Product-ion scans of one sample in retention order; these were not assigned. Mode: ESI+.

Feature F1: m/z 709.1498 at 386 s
INTENSE, above 50% of base peak: 709.1491
MODERATE, 10-50%: 299.2495 / 537.4829 / 538.4873 / 707.1702
FAINT, below 10%: 184.0528 / 353.2588 / 381.2812 / 523.4725 / 705.5193

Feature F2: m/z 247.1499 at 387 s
INTENSE, above 50% of base peak: 124.0576
MODERATE, 10-50%: 120.0509 / 148.0609
FAINT, below 10%: 70.0274 / 98.0281 / 105.0366 / 107.0294 / 154.0519 / 165.0885

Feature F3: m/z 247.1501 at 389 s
INTENSE, above 50% of base peak: 124.0578
MODERATE, 10-50%: 107.0276 / 120.0515 / 148.0603 / 165.0894
FAINT, below 10%: 70.0278 / 83.0226 / 98.0258 / 103.0236 / 154.0489

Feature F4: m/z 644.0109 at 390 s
INTENSE, above 50% of base peak: 283.2478
MODERATE, 10-50%: 255.2148 / 284.2520 / 311.2809 / 640.5853 / 641.5853
FAINT, below 10%: 256.2186 / 312.2864 / 523.4727 / 644.0126

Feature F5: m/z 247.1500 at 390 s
INTENSE, above 50% of base peak: 124.0576
MODERATE, 10-50%: 120.0510 / 148.0603
FAINT, below 10%: 83.0231 / 98.0285 / 103.0221 / 107.0290 / 154.0467 / 165.0885 / 166.0904

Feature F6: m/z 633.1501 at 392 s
INTENSE, above 50% of base peak: 633.1495
FAINT, below 10%: 223.0447 / 225.0276 / 284.9964 / 286.9926 / 299.0486 / 301.0463 / 355.0604 / 356.0598 / 357.0595

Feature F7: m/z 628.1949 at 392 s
INTENSE, above 50% of base peak: 223.0449 / 355.0600
MODERATE, 10-50%: 225.0244 / 281.0372 / 284.9960 / 299.0490 / 356.0608 / 357.0580 / 359.0185 / 371.0914

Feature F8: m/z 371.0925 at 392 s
INTENSE, above 50% of base peak: 284.9965
MODERATE, 10-50%: 73.0087 / 266.9836 / 268.9688 / 270.9594 / 281.0372 / 283.0194 / 285.9974 / 299.0501 / 300.0489

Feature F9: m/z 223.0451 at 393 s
INTENSE, above 50% of base peak: 190.9794 / 207.0122 / 208.9915
FAINT, below 10%: 132.9908 / 150.9961 / 169.0110 / 188.9995 / 191.9801 / 209.9920 / 210.9867

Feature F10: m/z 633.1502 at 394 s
INTENSE, above 50% of base peak: 633.1495
FAINT, below 10%: 223.0452 / 284.9960 / 286.9932 / 299.0494 / 301.0465 / 355.0603 / 356.0616 / 357.0583 / 361.0178

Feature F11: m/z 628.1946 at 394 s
INTENSE, above 50% of base peak: 223.0450 / 355.0600
MODERATE, 10-50%: 225.0248 / 281.0369 / 284.9962 / 299.0490 / 356.0601 / 357.0581 / 359.0187 / 371.0922

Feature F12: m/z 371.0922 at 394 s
INTENSE, above 50% of base peak: 284.9958
MODERATE, 10-50%: 73.0088 / 266.9843 / 267.9840 / 268.9643 / 281.0374 / 283.0166 / 285.9937 / 286.9946 / 299.0480

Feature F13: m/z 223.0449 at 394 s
INTENSE, above 50% of base peak: 190.9797 / 207.0122 / 208.9918
MODERATE, 10-50%: 209.9926
FAINT, below 10%: 150.9988 / 169.0109 / 191.9799 / 192.9767 / 208.0128 / 210.9904

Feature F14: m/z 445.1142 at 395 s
INTENSE, above 50% of base peak: 149.0187 / 167.0318 / 225.0235 / 341.0051 / 359.0182
MODERATE, 10-50%: 73.0092 / 147.0384 / 324.9757 / 342.9881 / 360.0196

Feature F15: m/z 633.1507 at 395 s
INTENSE, above 50% of base peak: 633.1503
MODERATE, 10-50%: 357.0584
FAINT, below 10%: 223.0448 / 225.0271 / 284.9968 / 286.9945 / 299.0483 / 301.0471 / 355.0603 / 356.0618

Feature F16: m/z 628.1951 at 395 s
INTENSE, above 50% of base peak: 223.0450 / 355.0599
MODERATE, 10-50%: 225.0248 / 266.9838 / 281.0369 / 284.9958 / 299.0492 / 356.0609 / 357.0584 / 359.0192

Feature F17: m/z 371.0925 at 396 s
INTENSE, above 50% of base peak: 266.9828 / 284.9956
MODERATE, 10-50%: 73.0090 / 267.9829 / 268.9628 / 283.0172 / 285.9984 / 286.9944 / 299.0482 / 300.0483

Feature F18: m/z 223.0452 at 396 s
INTENSE, above 50% of base peak: 190.9792 / 207.0120 / 208.9919
MODERATE, 10-50%: 191.9796 / 209.9931
FAINT, below 10%: 150.9997 / 169.0102 / 188.9995 / 208.0118 / 210.9878

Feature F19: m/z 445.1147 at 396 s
INTENSE, above 50% of base peak: 147.0390 / 149.0183 / 225.0247 / 341.0071 / 359.0189
MODERATE, 10-50%: 167.0316 / 226.0267 / 324.9742 / 342.9903 / 360.0185

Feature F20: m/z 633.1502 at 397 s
INTENSE, above 50% of base peak: 633.1497
MODERATE, 10-50%: 357.0577
FAINT, below 10%: 223.0454 / 284.9962 / 286.9937 / 299.0493 / 300.0501 / 301.0477 / 355.0598 / 356.0603

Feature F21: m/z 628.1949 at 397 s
INTENSE, above 50% of base peak: 223.0446 / 299.0487 / 355.0602
MODERATE, 10-50%: 225.0248 / 281.0367 / 284.9963 / 300.0497 / 356.0607 / 357.0580 / 359.0188

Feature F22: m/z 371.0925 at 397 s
INTENSE, above 50% of base peak: 266.9831 / 284.9963
MODERATE, 10-50%: 73.0092 / 91.0227 / 268.9636 / 281.0358 / 283.0170 / 285.9989 / 286.9950 / 299.0492

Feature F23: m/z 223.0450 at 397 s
INTENSE, above 50% of base peak: 190.9794 / 207.0112 / 208.9917
FAINT, below 10%: 73.0096 / 118.9678 / 132.9844 / 191.9766 / 208.0139 / 209.9921 / 210.9831

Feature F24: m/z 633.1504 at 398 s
INTENSE, above 50% of base peak: 633.1491
FAINT, below 10%: 223.0453 / 286.9926 / 299.0515 / 301.0461 / 355.0587 / 356.0588 / 357.0593 / 360.0214 / 361.0156

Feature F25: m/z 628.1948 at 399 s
INTENSE, above 50% of base peak: 223.0442 / 355.0587
MODERATE, 10-50%: 225.0240 / 281.0353 / 284.9957 / 299.0493 / 356.0636 / 357.0591 / 359.0194 / 625.0356

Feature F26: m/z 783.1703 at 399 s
INTENSE, above 50% of base peak: 783.1686
MODERATE, 10-50%: 194.9816
FAINT, below 10%: 355.0608 / 356.0642 / 357.0634 / 359.0205 / 523.4698 / 593.5494 / 781.1926 / 781.5028

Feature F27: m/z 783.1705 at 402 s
INTENSE, above 50% of base peak: 783.1697
FAINT, below 10%: 194.9813 / 198.9535 / 223.0464 / 355.0622 / 356.0631 / 357.0571 / 593.5526 / 781.1968 / 781.4969

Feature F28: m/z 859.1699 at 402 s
INTENSE, above 50% of base peak: 859.1695
FAINT, below 10%: 194.9825 / 223.0453 / 359.0251 / 361.0215 / 565.5238 / 739.4505 / 857.2073

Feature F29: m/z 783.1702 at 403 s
INTENSE, above 50% of base peak: 783.1703
FAINT, below 10%: 194.9816 / 223.0461 / 355.0614 / 356.0593 / 357.0581 / 431.0829 / 523.4713 / 593.5513 / 781.2075

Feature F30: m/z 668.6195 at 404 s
INTENSE, above 50% of base peak: 283.2498 / 311.2831
MODERATE, 10-50%: 284.2523 / 312.2855 / 668.6183
FAINT, below 10%: 309.2667 / 310.2682 / 313.2881 / 551.5090 / 666.5988

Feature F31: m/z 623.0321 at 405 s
INTENSE, above 50% of base peak: 540.0032 / 623.0310
MODERATE, 10-50%: 331.9434 / 393.9621 / 413.9710 / 415.9646 / 455.9815 / 475.9897 / 477.9851 / 558.0153

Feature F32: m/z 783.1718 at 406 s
INTENSE, above 50% of base peak: 194.9823 / 783.1694
MODERATE, 10-50%: 523.4695 / 593.5551 / 781.1873 / 781.5024
FAINT, below 10%: 198.9571 / 412.3494 / 594.5520 / 780.6279

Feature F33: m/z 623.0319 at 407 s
INTENSE, above 50% of base peak: 540.0033 / 623.0320
MODERATE, 10-50%: 331.9417 / 393.9621 / 413.9700 / 415.9662 / 455.9823 / 475.9886 / 477.9846 / 558.0142

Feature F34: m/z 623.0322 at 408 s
INTENSE, above 50% of base peak: 540.0035 / 623.0318
MODERATE, 10-50%: 331.9431 / 393.9634 / 413.9694 / 415.9647 / 455.9819 / 475.9905 / 477.9839 / 558.0145

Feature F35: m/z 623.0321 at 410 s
INTENSE, above 50% of base peak: 540.0037 / 623.0319
MODERATE, 10-50%: 331.9437 / 393.9633 / 413.9699 / 415.9662 / 455.9820 / 475.9895 / 477.9848 / 558.0148

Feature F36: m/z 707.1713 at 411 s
INTENSE, above 50% of base peak: 707.1703
MODERATE, 10-50%: 357.0582
FAINT, below 10%: 223.0440 / 284.9964 / 299.0492 / 301.0480 / 355.0590 / 356.0613 / 359.0192 / 361.0168

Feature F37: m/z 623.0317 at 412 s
INTENSE, above 50% of base peak: 540.0037 / 623.0319
MODERATE, 10-50%: 331.9429 / 393.9626 / 413.9701 / 415.9675 / 455.9826 / 475.9898 / 477.9848 / 558.0156

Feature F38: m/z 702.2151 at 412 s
INTENSE, above 50% of base peak: 355.0606
MODERATE, 10-50%: 223.0451 / 284.9964 / 299.0491 / 341.0074 / 356.0610 / 357.0583 / 359.0196 / 371.0917 / 429.0816

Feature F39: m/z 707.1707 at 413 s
INTENSE, above 50% of base peak: 707.1700
MODERATE, 10-50%: 357.0588
FAINT, below 10%: 223.0453 / 284.9965 / 299.0491 / 301.0461 / 355.0597 / 356.0605 / 359.0192 / 361.0171

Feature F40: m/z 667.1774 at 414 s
INTENSE, above 50% of base peak: 359.0190
MODERATE, 10-50%: 149.0188 / 225.0240 / 239.0779 / 283.2493 / 311.2825 / 341.0066 / 355.0594 / 360.0185 / 361.0168

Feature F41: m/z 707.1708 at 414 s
INTENSE, above 50% of base peak: 707.1703
MODERATE, 10-50%: 357.0586
FAINT, below 10%: 223.0444 / 284.9959 / 299.0501 / 301.0473 / 355.0604 / 356.0610 / 359.0197 / 361.0174

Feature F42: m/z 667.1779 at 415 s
INTENSE, above 50% of base peak: 359.0191
MODERATE, 10-50%: 149.0188 / 225.0248 / 239.0776 / 284.9962 / 311.2821 / 341.0073 / 355.0602 / 360.0197 / 361.0165

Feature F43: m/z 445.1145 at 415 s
INTENSE, above 50% of base peak: 149.0184 / 167.0302 / 225.0255 / 341.0061 / 359.0198
MODERATE, 10-50%: 73.0089 / 147.0385 / 324.9746 / 342.9889 / 360.0179

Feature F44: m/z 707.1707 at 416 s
INTENSE, above 50% of base peak: 707.1702
MODERATE, 10-50%: 357.0581
FAINT, below 10%: 223.0452 / 299.0494 / 301.0468 / 355.0600 / 356.0608 / 358.0587 / 359.0187 / 361.0172

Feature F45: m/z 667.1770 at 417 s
INTENSE, above 50% of base peak: 359.0193
MODERATE, 10-50%: 149.0191 / 225.0240 / 239.0782 / 283.2498 / 311.2823 / 341.0070 / 355.0611 / 360.0197 / 429.0816

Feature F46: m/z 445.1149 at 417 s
INTENSE, above 50% of base peak: 149.0185 / 225.0257 / 359.0195
MODERATE, 10-50%: 73.0083 / 147.0388 / 167.0323 / 226.0276 / 324.9753 / 341.0070 / 360.0196

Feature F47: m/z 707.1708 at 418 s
INTENSE, above 50% of base peak: 707.1699
MODERATE, 10-50%: 357.0580
FAINT, below 10%: 223.0460 / 299.0491 / 300.0507 / 301.0478 / 355.0588 / 356.0617 / 359.0202 / 361.0161

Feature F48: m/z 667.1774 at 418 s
INTENSE, above 50% of base peak: 283.2486 / 311.2825
MODERATE, 10-50%: 284.2518 / 312.2872 / 359.0200
FAINT, below 10%: 167.0320 / 221.0636 / 239.0782 / 360.0137 / 495.2577

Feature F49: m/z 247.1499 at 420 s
INTENSE, above 50% of base peak: 124.0575
MODERATE, 10-50%: 107.0279 / 148.0599
FAINT, below 10%: 83.0238 / 98.0264 / 120.0506 / 125.0599 / 154.0487 / 165.0880

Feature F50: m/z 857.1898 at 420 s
INTENSE, above 50% of base peak: 857.1890
FAINT, below 10%: 223.0461 / 225.0459 / 284.9998 / 299.0500 / 355.0587 / 356.0600 / 357.0546 / 373.0919 / 431.0782

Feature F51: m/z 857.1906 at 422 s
INTENSE, above 50% of base peak: 857.1902
FAINT, below 10%: 223.0452 / 299.0516 / 355.0601 / 356.0585 / 357.0567 / 358.0576 / 359.0143 / 430.0817 / 855.2130

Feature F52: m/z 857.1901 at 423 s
INTENSE, above 50% of base peak: 857.1895
FAINT, below 10%: 284.9984 / 299.0430 / 323.0833 / 355.0609 / 356.0609 / 357.0587 / 431.0822 / 437.1902 / 855.2119

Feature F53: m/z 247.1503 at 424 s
INTENSE, above 50% of base peak: 124.0574
MODERATE, 10-50%: 148.0609 / 165.0897
FAINT, below 10%: 70.0268 / 83.0240 / 98.0247 / 107.0276 / 120.0512 / 125.0587 / 154.0490

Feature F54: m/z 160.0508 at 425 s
INTENSE, above 50% of base peak: 130.0363
MODERATE, 10-50%: 115.0236 / 117.0263 / 131.0405 / 132.0522 / 143.0456 / 160.0504
FAINT, below 10%: 116.0245 / 142.0388 / 144.0499

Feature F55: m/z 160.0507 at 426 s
INTENSE, above 50% of base peak: 130.0367
MODERATE, 10-50%: 115.0237 / 117.0266 / 132.0521 / 143.0459 / 160.0507
FAINT, below 10%: 131.0430

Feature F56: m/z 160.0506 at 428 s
INTENSE, above 50% of base peak: 130.0369
MODERATE, 10-50%: 115.0234 / 117.0276 / 132.0517 / 143.0463 / 160.0504
FAINT, below 10%: 77.0005 / 116.0167 / 131.0415

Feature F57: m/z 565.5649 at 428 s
INTENSE, above 50% of base peak: 282.2657 / 310.2990
MODERATE, 10-50%: 281.2801 / 283.2694 / 299.2930 / 309.3143 / 311.3026 / 327.3246
FAINT, below 10%: 284.2810 / 565.5704

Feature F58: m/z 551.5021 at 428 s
INTENSE, above 50% of base peak: 223.0437 / 299.0496 / 355.0613
MODERATE, 10-50%: 95.0531 / 225.0258 / 281.0363 / 284.9940 / 357.0589 / 359.0200 / 551.4948

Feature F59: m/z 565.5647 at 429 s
INTENSE, above 50% of base peak: 282.2653 / 310.2988
MODERATE, 10-50%: 281.2824 / 283.2684 / 299.2917 / 309.3162 / 311.3040 / 327.3275
FAINT, below 10%: 284.2742 / 300.2988

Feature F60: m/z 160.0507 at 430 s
INTENSE, above 50% of base peak: 130.0365
MODERATE, 10-50%: 115.0219 / 117.0262 / 132.0541 / 143.0456 / 160.0508
FAINT, below 10%: 116.0192 / 131.0412 / 142.0409 / 158.0335

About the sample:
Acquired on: impact HD
Preparation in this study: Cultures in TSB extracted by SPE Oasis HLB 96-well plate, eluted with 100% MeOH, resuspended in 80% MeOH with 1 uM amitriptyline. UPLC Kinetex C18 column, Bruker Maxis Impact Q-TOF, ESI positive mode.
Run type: pooled QC
Data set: Human Skin Microbiome Isolates
